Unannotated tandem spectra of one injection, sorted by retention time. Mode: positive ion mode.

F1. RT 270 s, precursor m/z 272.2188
159.0717 [100.0]; 270.1889 [94.3]; 184.0788 [80.2]; 172.0786 [58.5]; 185.0853 [39.0]; 175.0652 [14.5]; 186.0910 [14.3]; 173.0836 [13.0]; 160.0743 [12.1]; 168.0827 [8.9]; 198.0943 [6.3]; 146.0604 [3.2]

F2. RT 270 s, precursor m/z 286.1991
159.0707 [100.0]; 198.0942 [74.1]; 184.0786 [53.0]; 175.0649 [52.2]; 172.0784 [45.1]; 158.0629 [27.7]; 183.0698 [22.6]; 199.0990 [22.4]; 162.0581 [21.9]; 186.0837 [21.8]; 284.2020 [21.0]; 240.1420 [20.2]; 185.0830 [19.8]; 160.0739 [14.4]

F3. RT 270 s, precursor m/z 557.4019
270.1876 [100.0]; 286.1815 [71.3]; 272.2034 [61.4]; 288.1954 [36.9]; 284.2025 [31.6]; 271.1885 [18.4]; 285.2093 [11.2]; 273.2066 [10.8]; 287.1831 [10.5]; 289.1949 [8.8]; 274.2008 [5.9]; 173.0739 [5.0]; 185.0816 [4.3]; 373.9252 [3.9]

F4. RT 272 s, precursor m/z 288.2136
159.0705 [100.0]; 175.0647 [87.8]; 286.1833 [55.2]; 172.0775 [32.4]; 186.0875 [31.0]; 162.0537 [29.1]; 188.0741 [22.3]; 158.0609 [17.2]; 147.0703 [16.0]; 184.0742 [16.0]; 173.0823 [13.7]; 198.0925 [13.1]; 160.0737 [12.3]; 176.0689 [11.1]

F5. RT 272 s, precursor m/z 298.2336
159.0705 [100.0]; 172.0785 [82.8]; 173.0845 [44.7]; 184.0759 [20.0]; 296.2033 [19.7]; 160.0758 [18.1]; 210.0979 [18.1]; 185.0818 [15.8]; 186.0872 [8.1]; 198.0838 [8.1]; 158.0642 [6.2]; 130.0716 [6.0]; 225.1153 [6.0]; 197.0804 [5.8]

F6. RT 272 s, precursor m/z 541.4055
272.2033 [100.0]; 270.1886 [85.2]; 271.1890 [15.1]; 273.2061 [11.2]

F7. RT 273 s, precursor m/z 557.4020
272.2046 [100.0]; 270.1883 [88.0]; 288.2010 [36.8]; 273.2051 [23.0]; 284.2014 [20.6]; 271.1870 [16.8]; 289.1981 [13.6]; 286.1847 [9.1]; 285.2100 [6.5]; 185.0890 [5.3]; 159.0726 [4.5]; 172.0777 [3.5]

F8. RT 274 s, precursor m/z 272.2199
159.0720 [100.0]; 172.0798 [49.5]; 270.1892 [27.0]; 184.0787 [23.4]; 173.0844 [10.7]; 185.0851 [9.7]; 160.0749 [8.8]; 186.0929 [6.8]; 158.0632 [3.8]

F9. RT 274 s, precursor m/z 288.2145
159.0705 [100.0]; 175.0644 [53.8]; 172.0780 [35.2]; 186.0902 [30.2]; 286.1871 [29.2]; 162.0557 [25.3]; 188.0732 [17.6]; 160.0733 [13.4]; 176.0686 [11.6]; 173.0847 [10.4]; 270.1877 [10.4]; 146.0621 [7.5]; 147.0696 [7.1]; 158.0629 [6.8]

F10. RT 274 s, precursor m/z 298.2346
159.0697 [100.0]; 172.0788 [93.8]; 198.0941 [20.2]; 296.2028 [19.6]; 160.0753 [16.2]; 173.0867 [14.8]; 158.0609 [10.4]; 210.0872 [10.3]; 212.1105 [10.0]; 185.0878 [8.3]; 199.1035 [8.1]; 183.0693 [6.7]; 145.0542 [6.4]; 184.0748 [6.4]

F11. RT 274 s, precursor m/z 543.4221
272.2040 [100.0]; 270.1875 [19.7]; 273.2058 [16.1]; 271.1895 [6.4]; 288.1992 [3.4]

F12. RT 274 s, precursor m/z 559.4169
272.2029 [100.0]; 288.1989 [40.1]; 270.1874 [24.9]; 273.2075 [16.8]; 289.2003 [8.7]; 271.1891 [4.8]; 286.1982 [4.0]; 274.2158 [3.3]

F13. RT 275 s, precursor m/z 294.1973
159.0673 [100.0]; 210.0951 [71.2]; 172.0720 [29.1]; 184.0749 [23.4]; 145.0118 [20.7]; 160.0759 [13.0]; 211.1102 [13.0]; 183.0729 [12.4]; 185.0817 [12.0]; 203.0574 [12.0]; 199.1046 [11.7]; 212.1208 [11.0]; 173.0908 [10.4]; 186.0803 [9.0]

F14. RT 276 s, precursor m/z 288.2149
159.0711 [100.0]; 175.0652 [50.0]; 172.0793 [35.9]; 186.0908 [24.3]; 162.0578 [19.8]; 286.1857 [16.3]; 188.0725 [14.6]; 160.0729 [12.2]; 147.0709 [10.0]; 158.0630 [9.5]; 176.0694 [8.3]; 270.1866 [7.8]; 146.0639 [7.2]; 130.0661 [5.5]

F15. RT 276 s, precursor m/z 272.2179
159.0708 [100.0]; 172.0780 [52.2]; 184.0778 [44.2]; 270.1896 [41.2]; 185.0838 [16.9]; 173.0839 [15.1]; 160.0745 [14.3]; 175.0682 [13.1]; 186.0845 [9.9]; 188.0734 [5.9]; 168.0838 [5.2]; 146.0636 [4.6]; 130.0683 [3.1]; 202.0894 [3.1]

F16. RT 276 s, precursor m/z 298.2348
172.0787 [100.0]; 159.0700 [78.6]; 173.0827 [23.7]; 296.2047 [16.8]; 160.0756 [13.8]; 184.0769 [10.8]; 186.0913 [10.0]; 198.0917 [8.9]; 145.0551 [7.3]; 158.0608 [5.4]; 199.1039 [5.2]; 185.0831 [4.3]; 210.0964 [4.2]; 212.1074 [4.1]

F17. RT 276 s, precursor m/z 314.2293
184.0764 [100.0]; 159.0705 [79.8]; 172.0799 [48.8]; 312.1978 [26.5]; 130.0625 [23.6]; 158.0645 [22.5]; 175.0653 [21.7]; 162.0600 [21.5]; 212.1097 [19.0]; 176.0695 [16.7]; 296.2046 [15.9]; 196.0759 [15.7]; 160.0793 [13.8]; 185.0852 [12.9]

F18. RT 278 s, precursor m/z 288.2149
159.0709 [100.0]; 175.0655 [81.8]; 172.0792 [28.0]; 286.1866 [27.3]; 186.0904 [26.5]; 162.0581 [21.6]; 188.0726 [17.3]; 176.0702 [16.2]; 146.0622 [14.5]; 158.0623 [13.9]; 147.0698 [10.6]; 160.0736 [10.5]; 173.0825 [7.0]; 174.0560 [4.6]

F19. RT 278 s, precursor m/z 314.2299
159.0706 [100.0]; 172.0765 [58.0]; 184.0785 [33.2]; 158.0658 [30.7]; 175.0666 [25.4]; 160.0750 [24.7]; 188.0727 [20.5]; 162.0598 [20.3]; 198.0970 [18.6]; 173.0826 [15.3]; 225.0432 [15.2]; 176.0724 [13.9]; 202.0927 [12.7]; 146.0630 [12.1]

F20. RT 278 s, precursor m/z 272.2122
270.1867 [100.0]; 159.0695 [85.4]; 172.0800 [74.1]; 184.0790 [58.0]; 186.0617 [50.7]; 175.0648 [39.1]; 185.0813 [29.0]; 188.0736 [19.9]; 146.0644 [18.0]; 160.0741 [12.1]; 214.1109 [8.1]; 145.0472 [7.8]; 187.0723 [7.0]; 173.0805 [6.0]

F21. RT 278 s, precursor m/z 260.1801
175.0659 [100.0]; 188.0783 [35.8]; 258.1489 [15.1]; 146.0622 [13.5]; 158.0617 [8.4]; 147.0726 [6.1]; 176.0632 [5.9]; 104.0457 [4.8]; 119.0696 [4.8]; 143.0659 [4.5]; 129.0707 [4.3]; 159.0604 [4.3]; 202.0691 [4.1]; 189.0836 [3.9]

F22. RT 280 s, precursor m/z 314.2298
172.0776 [100.0]; 159.0699 [85.4]; 175.0643 [37.3]; 158.0614 [27.4]; 184.0778 [22.1]; 174.0587 [20.9]; 176.0703 [19.3]; 186.0909 [18.1]; 160.0757 [17.9]; 296.2036 [16.2]; 162.0574 [15.7]; 216.1029 [15.1]; 198.0950 [14.1]; 202.0885 [12.1]

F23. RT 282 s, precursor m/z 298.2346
172.0780 [100.0]; 159.0710 [98.2]; 296.2047 [28.8]; 173.0846 [20.3]; 160.0750 [15.5]; 184.0787 [13.0]; 210.0939 [9.6]; 186.0939 [6.8]; 198.0930 [6.6]; 145.0559 [4.8]; 185.0818 [4.2]; 183.0727 [3.9]; 212.1111 [3.9]; 197.0837 [3.6]

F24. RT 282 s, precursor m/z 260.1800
175.0667 [100.0]; 147.0711 [48.9]; 186.0531 [40.8]; 188.0701 [34.2]; 159.0701 [20.8]; 176.0731 [18.0]; 258.1603 [16.9]; 130.0740 [14.4]; 148.0639 [13.0]; 161.0564 [12.3]; 207.0368 [12.3]; 189.0781 [10.9]; 219.1687 [9.5]; 146.0657 [9.2]

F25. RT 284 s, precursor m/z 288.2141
175.0659 [100.0]; 286.1872 [54.2]; 186.0583 [45.1]; 188.0728 [21.6]; 147.0694 [15.0]; 146.0625 [13.9]; 176.0678 [11.8]; 202.0877 [8.7]; 189.0809 [6.0]; 159.0702 [5.7]; 174.0591 [5.7]; 187.0612 [5.5]; 200.0741 [4.6]; 201.0753 [3.8]

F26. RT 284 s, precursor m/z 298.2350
172.0784 [100.0]; 159.0711 [91.5]; 296.2045 [43.1]; 173.0856 [18.0]; 160.0751 [11.8]; 210.0947 [10.9]; 184.0779 [10.2]; 198.0938 [10.2]; 158.0611 [6.5]; 183.0719 [4.4]; 186.0914 [4.1]; 185.0906 [3.1]

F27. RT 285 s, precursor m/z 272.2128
184.0779 [100.0]; 186.0598 [79.2]; 159.0699 [59.0]; 175.0606 [59.0]; 172.0779 [56.2]; 270.1903 [43.8]; 185.0850 [38.8]; 160.0742 [29.8]; 188.0804 [29.2]; 146.0647 [28.6]; 183.9651 [28.6]; 198.0930 [24.1]; 173.0827 [23.6]; 200.0676 [18.0]

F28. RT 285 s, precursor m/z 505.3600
153.1287 [100.0]; 171.1391 [43.8]; 135.1208 [42.8]; 95.0869 [17.9]; 100.0284 [12.1]; 69.0752 [10.5]; 81.0711 [10.5]; 109.0985 [10.2]; 339.2109 [9.3]; 204.0945 [8.9]; 154.1436 [8.6]; 460.1666 [8.3]; 111.0780 [8.0]; 170.1520 [8.0]

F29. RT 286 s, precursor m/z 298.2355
172.0795 [100.0]; 159.0713 [86.6]; 173.0849 [24.4]; 160.0748 [12.5]; 296.2046 [10.3]; 184.0787 [8.5]; 198.0932 [7.6]; 186.0929 [5.2]; 199.0985 [4.3]; 185.0879 [3.6]; 145.0558 [3.5]

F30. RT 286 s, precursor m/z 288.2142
175.0665 [100.0]; 286.1882 [31.6]; 188.0737 [22.8]; 186.0577 [22.1]; 147.0701 [14.0]; 146.0621 [12.1]; 176.0698 [11.7]; 189.0794 [5.3]; 202.0893 [4.1]; 174.0585 [3.8]

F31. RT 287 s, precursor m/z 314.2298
159.0717 [100.0]; 172.0776 [79.1]; 184.0793 [62.6]; 158.0630 [53.8]; 175.0663 [51.2]; 176.0736 [32.7]; 160.0761 [27.8]; 296.2068 [25.2]; 312.2253 [23.0]; 188.0728 [20.5]; 185.0864 [19.8]; 162.0549 [19.5]; 186.0930 [17.6]; 183.0692 [16.3]

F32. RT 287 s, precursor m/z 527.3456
381.2611 [100.0]; 211.1335 [62.7]; 187.0559 [32.2]; 357.1902 [28.8]; 423.1569 [28.0]; 203.0035 [27.1]; 411.1803 [27.1]; 329.1677 [26.3]; 299.1700 [25.4]; 325.1902 [24.6]; 452.1549 [24.6]; 289.2001 [23.7]; 358.1937 [22.9]; 185.0736 [22.0]

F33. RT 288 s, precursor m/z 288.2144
175.0656 [100.0]; 286.1868 [29.2]; 186.0576 [22.3]; 188.0734 [19.7]; 146.0621 [11.7]; 147.0707 [11.5]; 176.0698 [10.9]; 189.0797 [6.2]; 202.0899 [4.5]; 174.0573 [3.5]

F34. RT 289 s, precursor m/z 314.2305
159.0705 [100.0]; 172.0772 [66.3]; 158.0622 [32.8]; 175.0640 [27.7]; 174.0553 [24.7]; 198.0959 [21.9]; 184.0782 [21.7]; 160.0751 [20.0]; 188.0746 [17.0]; 296.2017 [15.8]; 162.0588 [14.6]; 216.1031 [14.4]; 202.0885 [14.3]; 173.0836 [14.0]

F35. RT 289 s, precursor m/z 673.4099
315.1079 [100.0]; 381.2615 [92.1]; 503.2435 [61.0]; 382.2589 [34.9]; 211.1307 [29.9]; 527.3223 [27.0]; 333.1157 [14.7]; 504.2523 [14.7]; 316.0936 [11.4]; 407.1828 [11.4]; 403.1671 [11.1]; 213.1715 [8.5]; 529.3443 [7.9]; 169.0480 [7.6]

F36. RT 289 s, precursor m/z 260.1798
175.0632 [100.0]; 146.0606 [74.0]; 188.0770 [48.1]; 186.0632 [47.3]; 161.0485 [26.7]; 176.0667 [25.2]; 200.1167 [25.2]; 85.1027 [22.9]; 187.0827 [22.9]; 190.0798 [22.9]; 258.1579 [21.4]; 202.0961 [16.8]; 132.0712 [14.5]

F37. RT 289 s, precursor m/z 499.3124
353.2356 [100.0]; 183.0980 [43.6]; 169.0454 [34.7]; 329.1638 [28.2]; 357.1898 [27.7]; 288.1955 [25.4]; 211.1315 [24.4]; 354.2383 [22.5]; 358.1879 [19.2]; 330.1304 [16.4]; 184.1035 [13.1]; 176.0723 [12.2]; 481.2878 [12.2]; 289.1889 [11.7]

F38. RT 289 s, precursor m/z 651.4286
171.1410 [100.0]; 153.1303 [99.4]; 135.1177 [17.8]; 257.1029 [14.3]; 154.1350 [12.8]; 153.0529 [11.5]; 171.0675 [9.9]; 147.0653 [9.0]; 172.1439 [8.7]; 85.0278 [7.5]; 95.0869 [7.2]; 239.0975 [7.2]; 293.1213 [6.2]; 129.0561 [5.6]

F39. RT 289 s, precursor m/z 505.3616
153.1291 [100.0]; 135.1192 [55.9]; 171.1392 [37.3]; 288.2034 [17.7]; 97.0657 [15.7]; 223.8265 [10.5]; 175.0842 [9.7]; 154.1311 [9.4]; 239.0818 [9.1]; 305.1302 [8.8]; 302.1426 [8.3]; 433.1930 [8.3]; 145.0087 [7.7]; 220.0663 [7.7]

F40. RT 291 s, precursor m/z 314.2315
159.0695 [100.0]; 172.0796 [63.6]; 175.0643 [39.3]; 184.0788 [29.5]; 158.0617 [25.9]; 188.0729 [21.8]; 198.0932 [18.5]; 174.0561 [17.7]; 160.0759 [16.6]; 176.0687 [16.6]; 162.0574 [15.9]; 296.2011 [15.5]; 212.1110 [14.1]; 146.0609 [12.6]

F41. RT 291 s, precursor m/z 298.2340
296.2021 [100.0]; 159.0704 [91.3]; 172.0789 [63.2]; 184.0767 [51.9]; 173.0840 [40.8]; 210.0934 [39.7]; 160.0773 [24.8]; 185.0835 [23.8]; 211.1015 [23.0]; 196.0753 [17.1]; 183.0728 [14.2]; 198.0865 [12.6]; 224.1107 [11.8]; 186.0909 [11.2]

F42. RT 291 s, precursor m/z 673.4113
381.2619 [100.0]; 315.1073 [72.6]; 211.1306 [70.8]; 382.2669 [67.6]; 503.2466 [34.4]; 527.3192 [26.2]; 169.0480 [21.0]; 333.1129 [17.5]; 504.2456 [17.5]; 292.0467 [14.6]; 528.3252 [14.6]; 197.1255 [14.0]; 286.1836 [12.2]; 506.7866 [11.4]

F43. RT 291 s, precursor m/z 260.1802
175.0648 [100.0]; 147.0706 [19.1]; 146.0650 [16.0]; 188.0708 [16.0]; 148.0760 [14.4]; 200.1077 [14.0]; 191.9781 [12.5]; 230.1837 [10.9]; 176.0687 [10.1]; 258.1898 [9.7]; 202.0871 [9.3]; 189.0748 [9.0]; 159.0729 [8.2]; 174.0569 [7.4]

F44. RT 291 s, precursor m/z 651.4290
171.1409 [100.0]; 153.1287 [63.1]; 135.1195 [30.3]; 172.1453 [15.9]; 275.1171 [13.2]; 189.1483 [13.0]; 239.0920 [11.7]; 154.1267 [9.6]; 83.0549 [7.6]; 293.1261 [6.8]; 257.1025 [6.6]; 153.0587 [6.4]; 157.0546 [6.4]; 97.0689 [6.3]

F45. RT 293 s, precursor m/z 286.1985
186.0581 [100.0]; 175.0656 [79.7]; 188.0731 [24.4]; 146.0625 [20.1]; 200.0756 [10.2]; 147.0698 [9.5]; 202.0886 [8.9]; 187.0638 [8.9]; 174.0594 [7.1]; 189.0781 [7.1]; 176.0693 [6.9]; 201.0794 [5.3]; 184.0756 [4.1]; 130.0703 [3.6]

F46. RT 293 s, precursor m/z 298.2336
172.0787 [100.0]; 159.0727 [98.1]; 184.0805 [91.5]; 185.0841 [40.6]; 296.2055 [39.4]; 173.0841 [25.1]; 183.0705 [23.7]; 186.0933 [23.5]; 198.0944 [17.1]; 160.0762 [15.2]; 158.0616 [13.5]; 210.0946 [12.5]; 212.1072 [12.5]; 175.0612 [11.1]

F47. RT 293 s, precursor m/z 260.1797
175.0666 [100.0]; 146.0628 [25.7]; 186.0662 [22.4]; 176.0746 [21.0]; 188.0735 [19.5]; 214.1502 [19.5]; 258.1643 [18.6]; 119.0743 [14.3]; 172.0867 [14.3]; 200.0991 [14.3]; 203.1037 [11.9]; 198.0936 [11.4]; 147.0684 [10.5]; 216.1041 [9.5]

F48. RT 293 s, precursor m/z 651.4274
153.1291 [100.0]; 171.1396 [79.4]; 189.1474 [16.1]; 135.1180 [13.2]; 154.1312 [11.5]; 293.1273 [10.3]; 239.0957 [9.9]; 136.1239 [8.8]; 172.1436 [8.1]; 171.0656 [7.3]; 275.1142 [6.3]; 85.0265 [6.0]; 95.0872 [5.7]; 111.0531 [5.7]

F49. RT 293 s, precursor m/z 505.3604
153.1291 [100.0]; 171.1386 [41.1]; 135.1174 [26.2]; 97.0676 [16.3]; 136.1245 [11.8]; 149.1211 [9.0]; 486.0409 [9.0]; 129.1071 [7.8]; 107.0910 [7.6]; 111.1119 [7.3]; 173.0161 [7.1]; 336.6808 [7.1]; 463.2002 [6.9]; 112.0949 [6.6]

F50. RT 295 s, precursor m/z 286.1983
186.0584 [100.0]; 175.0650 [51.6]; 188.0710 [19.1]; 146.0628 [18.0]; 187.0596 [15.6]; 174.0578 [11.9]; 202.0891 [10.8]; 200.0728 [10.3]; 147.0716 [8.4]; 176.0680 [7.3]; 201.0795 [4.8]; 189.0773 [4.5]

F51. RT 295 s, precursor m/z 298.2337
159.0712 [100.0]; 184.0771 [89.0]; 172.0779 [75.1]; 185.0844 [71.6]; 186.0900 [51.2]; 160.0766 [21.2]; 173.0847 [21.0]; 296.2014 [17.9]; 168.0828 [15.2]; 183.0674 [12.0]; 175.0591 [9.2]; 197.0848 [8.8]; 158.0628 [8.7]; 210.0940 [8.7]

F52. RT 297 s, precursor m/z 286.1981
186.0579 [100.0]; 175.0644 [45.4]; 188.0734 [20.1]; 146.0632 [15.2]; 187.0603 [13.1]; 174.0583 [12.3]; 200.0738 [9.6]; 202.0882 [8.0]; 147.0679 [6.9]; 176.0702 [4.6]; 201.0800 [4.6]; 189.0787 [4.2]

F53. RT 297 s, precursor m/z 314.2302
175.0650 [100.0]; 188.0732 [69.1]; 312.2286 [69.0]; 159.0721 [65.6]; 174.0586 [40.4]; 172.0793 [35.3]; 189.0785 [15.9]; 176.0712 [13.8]; 199.0998 [13.6]; 198.0917 [13.3]; 146.0633 [13.1]; 186.0634 [12.7]; 202.0929 [10.5]; 214.1146 [10.5]

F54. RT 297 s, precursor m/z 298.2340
184.0796 [100.0]; 159.0705 [77.2]; 172.0779 [54.8]; 185.0854 [38.6]; 186.0887 [21.3]; 210.0955 [14.7]; 198.0949 [14.6]; 168.0800 [11.6]; 173.0852 [7.4]; 296.2035 [5.9]; 160.0746 [4.6]; 183.0694 [4.6]; 187.1016 [4.6]; 145.0471 [3.8]

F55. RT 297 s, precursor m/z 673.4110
315.1094 [100.0]; 381.2631 [70.0]; 527.3222 [48.5]; 503.2487 [41.8]; 382.2636 [31.5]; 211.1308 [30.2]; 504.2525 [13.7]; 357.1859 [13.3]; 528.3235 [11.8]; 316.1137 [10.0]; 129.0634 [8.7]; 245.1171 [7.7]; 670.4187 [6.6]; 203.0244 [6.4]

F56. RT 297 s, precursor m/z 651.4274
153.1303 [100.0]; 171.1409 [99.2]; 135.1190 [19.8]; 189.1526 [12.8]; 239.0956 [11.2]; 154.1332 [9.2]; 153.0566 [7.6]; 293.1262 [7.3]; 85.0317 [6.2]; 257.1037 [5.8]; 172.1444 [5.5]; 171.0696 [5.0]; 147.0671 [4.3]; 111.1166 [4.0]

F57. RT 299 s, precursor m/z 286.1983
186.0571 [100.0]; 175.0647 [37.9]; 188.0713 [17.5]; 146.0628 [15.4]; 187.0583 [13.7]; 200.0745 [8.2]; 147.0671 [8.1]; 174.0580 [7.8]; 202.0856 [7.3]; 189.0759 [5.1]; 201.0795 [4.5]; 176.0685 [3.9]; 214.0907 [3.6]

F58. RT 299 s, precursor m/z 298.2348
159.0704 [100.0]; 184.0776 [92.1]; 172.0781 [85.2]; 185.0851 [37.2]; 186.0920 [18.1]; 160.0736 [14.3]; 168.0818 [13.7]; 158.0627 [8.2]; 170.0629 [8.0]; 173.0860 [6.6]; 296.2010 [6.4]; 210.0941 [5.8]; 198.0932 [5.2]; 212.1033 [5.1]

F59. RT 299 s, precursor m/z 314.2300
175.0642 [100.0]; 312.2303 [90.0]; 159.0700 [81.8]; 188.0711 [62.1]; 172.0792 [47.4]; 146.0629 [45.5]; 189.0788 [40.3]; 184.0767 [34.2]; 176.0727 [32.0]; 162.0571 [27.9]; 198.0975 [23.5]; 174.0596 [22.0]; 158.0618 [19.6]; 183.0698 [15.6]

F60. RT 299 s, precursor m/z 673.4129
381.2593 [100.0]; 315.1057 [99.0]; 527.3171 [63.4]; 503.2470 [31.5]; 211.1301 [20.4]; 504.2409 [20.4]; 382.2687 [19.6]; 316.1125 [17.4]; 187.0578 [13.6]; 409.1778 [13.6]; 182.2225 [12.8]; 153.1320 [11.8]; 528.3268 [11.6]; 333.1111 [11.1]

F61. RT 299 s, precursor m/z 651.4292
171.1395 [100.0]; 153.1295 [96.9]; 135.1183 [38.6]; 129.0568 [19.2]; 154.1327 [11.3]; 189.1486 [10.8]; 239.0896 [8.6]; 153.0531 [7.8]; 257.0991 [6.8]; 172.1426 [6.7]; 111.1208 [6.2]; 95.0872 [5.0]; 275.1104 [4.6]; 136.1228 [4.3]

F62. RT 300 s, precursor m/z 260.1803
175.0668 [100.0]; 147.0667 [17.4]; 189.0743 [16.9]; 146.0582 [15.4]; 258.1447 [13.7]; 215.1297 [10.5]; 173.0823 [8.3]; 176.0670 [8.1]; 107.0904 [7.8]; 202.0866 [6.9]; 186.0453 [6.6]; 188.0716 [6.6]; 119.0761 [6.1]

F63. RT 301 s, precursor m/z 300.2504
298.2182 [100.0]; 159.0706 [57.8]; 172.0779 [37.0]; 184.0779 [36.5]; 185.0846 [18.3]; 173.0835 [8.3]; 160.0754 [7.6]; 186.0924 [7.5]; 168.0824 [4.1]; 198.0920 [3.6]; 146.0618 [3.4]

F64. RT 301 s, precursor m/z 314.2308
175.0644 [100.0]; 159.0701 [91.4]; 188.0735 [50.9]; 312.2321 [49.1]; 172.0769 [42.7]; 174.0574 [41.9]; 189.0771 [25.4]; 146.0624 [20.3]; 184.0778 [18.4]; 202.0906 [15.3]; 176.0722 [14.4]; 198.0963 [14.3]; 186.0818 [12.2]; 160.0753 [12.1]

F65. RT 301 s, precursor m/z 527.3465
357.1877 [100.0]; 381.2612 [94.7]; 211.1296 [63.9]; 358.1899 [24.5]; 359.1942 [14.2]; 212.1375 [12.4]; 382.2613 [12.4]; 384.3100 [8.4]; 98.9727 [7.9]; 185.0122 [7.9]; 187.0504 [7.9]; 245.0393 [7.9]; 329.1548 [7.6]; 227.0894 [6.6]

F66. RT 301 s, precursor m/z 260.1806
175.0638 [100.0]; 176.0657 [22.4]; 188.0719 [17.7]; 186.0639 [14.4]; 115.0558 [12.0]; 162.0688 [11.7]; 184.0771 [11.0]; 211.0637 [9.7]; 231.1027 [9.0]; 159.0403 [8.7]; 258.3120 [8.0]; 147.0761 [5.3]

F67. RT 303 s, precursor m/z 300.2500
298.2184 [100.0]; 159.0700 [45.7]; 172.0786 [43.2]; 184.0777 [41.5]; 185.0848 [26.2]; 186.0895 [10.1]; 173.0824 [8.1]; 160.0749 [5.1]; 168.0858 [4.9]; 198.0944 [4.3]

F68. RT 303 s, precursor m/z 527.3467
381.2634 [100.0]; 357.1892 [54.0]; 211.1323 [45.1]; 382.2670 [28.8]; 358.1957 [13.1]; 169.0528 [8.8]; 231.0833 [6.9]; 417.3929 [6.4]; 295.1695 [6.2]; 356.2168 [5.7]; 173.0069 [5.4]; 245.0167 [5.2]; 245.1265 [5.1]; 372.8390 [5.1]

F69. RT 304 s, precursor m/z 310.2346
159.0706 [100.0]; 172.0754 [97.2]; 188.0700 [31.4]; 185.0799 [28.9]; 210.0914 [28.6]; 186.0925 [22.9]; 214.0874 [15.2]; 183.0668 [12.4]; 199.1016 [11.1]; 175.0626 [10.8]; 201.0731 [10.3]; 228.1426 [10.3]; 87.0420 [9.5]; 212.1034 [9.5]

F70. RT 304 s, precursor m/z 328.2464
326.2503 [100.0]; 172.0788 [50.8]; 159.0706 [43.9]; 162.0608 [18.5]; 229.1013 [12.1]; 198.0968 [11.3]; 175.0669 [10.8]; 173.0842 [9.9]; 200.0731 [8.8]; 202.1591 [8.8]; 218.2541 [8.6]; 160.0789 [8.4]; 310.2198 [7.9]; 188.0678 [7.7]

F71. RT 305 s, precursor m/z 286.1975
186.0580 [100.0]; 175.0658 [50.0]; 188.0748 [28.6]; 187.0596 [16.5]; 202.0883 [15.6]; 174.0595 [13.0]; 146.0604 [12.8]; 147.0681 [10.1]; 200.0748 [8.9]; 176.0698 [8.5]; 189.0827 [7.5]; 162.0581 [4.4]; 159.0729 [3.5]; 198.0929 [3.5]

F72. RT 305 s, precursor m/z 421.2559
321.1400 [100.0]; 221.0561 [48.3]; 307.0245 [42.5]; 146.9822 [37.8]; 289.0143 [24.3]; 293.0057 [19.1]; 203.0443 [11.9]; 271.1293 [10.8]; 419.2812 [9.4]; 310.3179 [8.8]; 205.0424 [8.6]; 300.9980 [8.6]; 146.0543 [8.0]; 173.9558 [8.0]

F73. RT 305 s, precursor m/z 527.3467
357.1935 [100.0]; 381.2606 [91.2]; 211.1323 [90.0]; 382.2687 [21.8]; 358.1901 [19.5]; 317.1594 [10.5]; 329.1515 [10.1]; 379.2457 [9.2]; 187.0697 [9.0]; 333.0989 [9.0]; 307.6961 [8.0]; 169.0439 [7.8]; 362.3062 [7.8]; 127.0366 [7.3]

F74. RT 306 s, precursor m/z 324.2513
172.0770 [100.0]; 159.0709 [76.4]; 198.0933 [72.9]; 183.0711 [31.8]; 185.0840 [27.8]; 199.0989 [26.8]; 173.0826 [19.9]; 184.0818 [17.2]; 200.1098 [17.2]; 210.0929 [16.4]; 186.0861 [15.4]; 160.0831 [13.8]; 146.0312 [10.6]; 252.1317 [8.5]

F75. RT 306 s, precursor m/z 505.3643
153.1296 [100.0]; 171.1391 [40.9]; 135.1207 [30.5]; 83.0862 [11.1]; 136.1227 [9.9]; 93.0715 [9.5]; 172.1440 [8.7]; 154.1324 [7.8]; 199.1709 [3.4]

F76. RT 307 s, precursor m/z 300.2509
298.2208 [100.0]; 159.0708 [49.3]; 184.0786 [46.6]; 172.0798 [33.4]; 185.0857 [19.8]; 186.0927 [8.0]; 160.0753 [7.5]; 173.0841 [7.1]; 168.0845 [4.9]; 198.0932 [4.9]

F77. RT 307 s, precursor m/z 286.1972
186.0581 [100.0]; 175.0642 [49.3]; 146.0634 [22.0]; 188.0742 [18.9]; 174.0581 [9.9]; 187.0627 [9.8]; 147.0696 [8.8]; 202.0915 [6.9]; 189.0775 [6.6]; 200.0768 [6.6]; 176.0690 [6.1]; 133.0548 [4.5]; 201.0798 [4.3]

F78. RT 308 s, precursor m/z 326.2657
324.2357 [100.0]; 172.0776 [63.7]; 198.0943 [36.7]; 159.0712 [30.5]; 184.0791 [22.5]; 173.0864 [15.0]; 200.1085 [12.8]; 185.0845 [9.6]; 183.0770 [7.3]; 146.0594 [6.7]; 199.0981 [6.6]; 186.0921 [6.1]; 160.0790 [5.8]; 174.0883 [4.4]

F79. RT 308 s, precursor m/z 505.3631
153.1302 [100.0]; 171.1405 [55.8]; 135.1196 [40.5]; 154.1366 [12.8]; 172.1422 [8.1]; 97.0684 [6.8]; 107.0884 [6.5]; 111.0895 [4.7]; 81.0712 [3.5]; 83.0864 [3.5]; 136.1207 [3.5]; 109.1054 [3.4]

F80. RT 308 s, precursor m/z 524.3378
357.1920 [100.0]; 381.2623 [85.4]; 211.1346 [64.4]; 153.1307 [29.1]; 300.2372 [21.5]; 71.0568 [15.7]; 187.0634 [15.7]; 85.0295 [14.6]; 301.1247 [13.8]; 263.0365 [13.0]; 286.1732 [13.0]; 135.1139 [12.6]; 241.0630 [12.3]; 349.1440 [12.3]

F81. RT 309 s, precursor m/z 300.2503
159.0703 [100.0]; 298.2207 [75.0]; 172.0776 [60.5]; 184.0775 [24.0]; 186.0946 [14.3]; 185.0828 [14.3]; 160.0748 [11.8]; 173.0856 [11.3]; 130.0645 [3.7]

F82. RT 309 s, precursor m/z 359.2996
153.1312 [100.0]; 135.1194 [38.1]; 111.1183 [20.0]; 136.1231 [15.8]; 296.2920 [14.2]; 154.1301 [11.7]; 171.1387 [10.8]; 107.0841 [9.2]; 67.0561 [8.9]; 81.0711 [8.6]; 328.1157 [8.3]; 97.0635 [8.1]; 161.1455 [7.5]; 357.3252 [6.9]

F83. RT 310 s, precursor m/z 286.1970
186.0574 [100.0]; 175.0654 [79.6]; 188.0741 [23.1]; 146.0646 [21.5]; 200.0733 [19.9]; 174.0581 [14.7]; 187.0605 [14.7]; 176.0671 [13.7]; 202.0907 [11.3]; 147.0697 [7.5]; 189.0847 [7.5]; 201.0758 [7.5]; 159.0678 [5.1]; 190.0840 [4.8]

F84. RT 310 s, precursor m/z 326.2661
324.2342 [100.0]; 172.0768 [93.7]; 198.0949 [36.9]; 159.0698 [29.9]; 184.0780 [22.2]; 173.0877 [19.7]; 185.0866 [15.7]; 200.1101 [9.6]; 199.0980 [8.7]; 145.0543 [8.3]; 160.0790 [7.4]; 186.0937 [6.6]; 225.1170 [4.6]; 168.0846 [4.3]

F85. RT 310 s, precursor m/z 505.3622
153.1297 [100.0]; 171.1389 [39.7]; 135.1188 [24.0]; 154.1337 [9.9]; 97.0677 [7.4]; 95.0875 [6.5]; 93.0706 [6.0]; 189.1524 [4.0]

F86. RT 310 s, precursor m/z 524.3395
381.2655 [100.0]; 211.1315 [79.6]; 357.1886 [64.5]; 153.1280 [19.8]; 382.2568 [17.3]; 171.1395 [14.4]; 245.1071 [12.9]; 159.0005 [12.4]; 169.0480 [10.6]; 329.1556 [10.6]; 415.2220 [10.3]; 433.2571 [9.5]; 135.1136 [8.8]; 183.0963 [8.2]

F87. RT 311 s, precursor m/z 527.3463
381.2615 [100.0]; 357.1900 [99.8]; 211.1333 [64.3]; 382.2653 [28.3]; 358.1916 [9.3]; 169.0516 [9.2]; 187.0577 [8.3]; 263.1228 [6.9]; 212.1333 [6.5]; 491.7040 [5.7]; 317.1250 [4.2]; 469.1155 [4.2]; 242.1519 [4.1]; 170.0519 [3.9]

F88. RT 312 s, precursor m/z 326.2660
324.2340 [100.0]; 172.0768 [92.8]; 198.0944 [38.5]; 159.0690 [30.5]; 184.0779 [27.2]; 185.0851 [24.9]; 186.0915 [19.6]; 173.0845 [18.1]; 183.0702 [14.2]; 199.0950 [11.8]; 212.1094 [11.4]; 160.0749 [9.9]; 238.1221 [8.1]; 200.1049 [7.9]

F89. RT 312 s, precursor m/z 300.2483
298.2181 [100.0]; 186.0549 [49.3]; 159.0707 [44.5]; 172.0791 [36.6]; 184.0723 [22.8]; 185.0817 [19.7]; 173.0805 [13.8]; 186.2280 [12.1]; 298.3380 [12.1]; 215.0550 [11.0]; 174.0567 [10.0]; 175.0621 [10.0]; 202.0504 [9.3]; 227.0991 [9.3]

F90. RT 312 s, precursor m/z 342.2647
340.2305 [100.0]; 159.0696 [91.4]; 172.0812 [57.9]; 198.0884 [53.1]; 252.1332 [47.6]; 185.0836 [45.7]; 324.2308 [44.5]; 244.1355 [38.4]; 173.0740 [35.4]; 228.1473 [32.3]; 175.0636 [30.5]; 184.0772 [30.5]; 296.2944 [29.3]; 183.0719 [26.8]

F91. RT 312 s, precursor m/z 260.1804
175.0667 [100.0]; 188.0716 [53.8]; 176.0642 [32.6]; 189.0744 [28.8]; 159.0689 [21.2]; 136.0782 [18.9]; 190.0221 [15.1]; 258.1440 [15.1]; 173.0908 [14.1]; 161.0643 [12.7]; 258.2302 [12.7]; 147.0670 [12.3]; 214.0840 [12.3]; 117.0747 [11.3]

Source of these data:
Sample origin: Pseudomonas aeruginosa
Acquired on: microTOF LC
Strain: PA14
Genotype: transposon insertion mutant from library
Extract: ethyl acetate/methanol
Title: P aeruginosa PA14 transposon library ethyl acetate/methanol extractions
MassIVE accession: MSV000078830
